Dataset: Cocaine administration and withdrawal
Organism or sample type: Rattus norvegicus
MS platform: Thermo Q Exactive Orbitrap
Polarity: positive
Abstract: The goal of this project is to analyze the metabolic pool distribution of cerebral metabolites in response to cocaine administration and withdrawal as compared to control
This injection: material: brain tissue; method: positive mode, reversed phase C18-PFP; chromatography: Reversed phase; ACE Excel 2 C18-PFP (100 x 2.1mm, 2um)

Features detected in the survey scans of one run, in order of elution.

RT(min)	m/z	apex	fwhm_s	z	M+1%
2.32	130.2	2.3e6	2	1	9
2.33	225.9	1.6e5	2	-	-
2.37	146.2	1.7e5	2	-	-
2.42	626.1	1.3e5	2	1	36
2.43	300.1	4.1e5	2	1	12
2.43	114.2	3.3e5	3	-	-
2.44	261.2	1.5e5	2	-	-
2.45	596.3	1.8e5	2	-	-
2.45	314.2	1.3e5	2	1	19
2.47	571.3	1.5e5	2	-	-
2.47	440.2	1.2e5	2	1	23
2.49	469.6	2.8e5	2	-	-
2.50	197.0	6.9e5	2	-	-
2.50	227.2	3.9e5	18	1	17
2.50	198.1	2.2e5	2	-	-
2.52	416.1	8.4e5	2	1	25
2.53	170.2	1.8e6	2	1	11
2.53	336.8	9.1e5	2	1	37
2.53	187.0	5.8e5	2	1	16
2.53	359.0	3.3e5	2	-	-
2.53	360.0	2.0e5	2	-	-
2.53	191.1	1.6e5	2	-	-
2.53	447.8	1.5e5	2	-	-
2.53	446.9	1.4e5	2	-	-
2.54	169.2	6.8e6	2	-	-
2.54	186.1	2.2e6	3	-	-
2.54	168.3	1.7e6	2	-	-
2.54	335.8	4.6e5	2	-	-
2.54	353.8	2.2e5	3	-	-
2.54	358.0	1.6e5	2	-	-
2.54	572.9	1.4e5	3	-	-
2.54	352.8	9.4e5	3	1	23
2.54	351.8	3.5e5	1	-	-
2.54	573.8	2.8e5	2	1	43
2.54	375.0	1.4e5	4	1	35
2.55	367.9	3.5e5	3	-	-
2.55	261.2	2.7e5	2	1	14
2.56	185.2	5.6e6	3	-	-
2.56	368.9	2.2e6	2	1	18
2.56	202.0	1.0e6	3	1	12
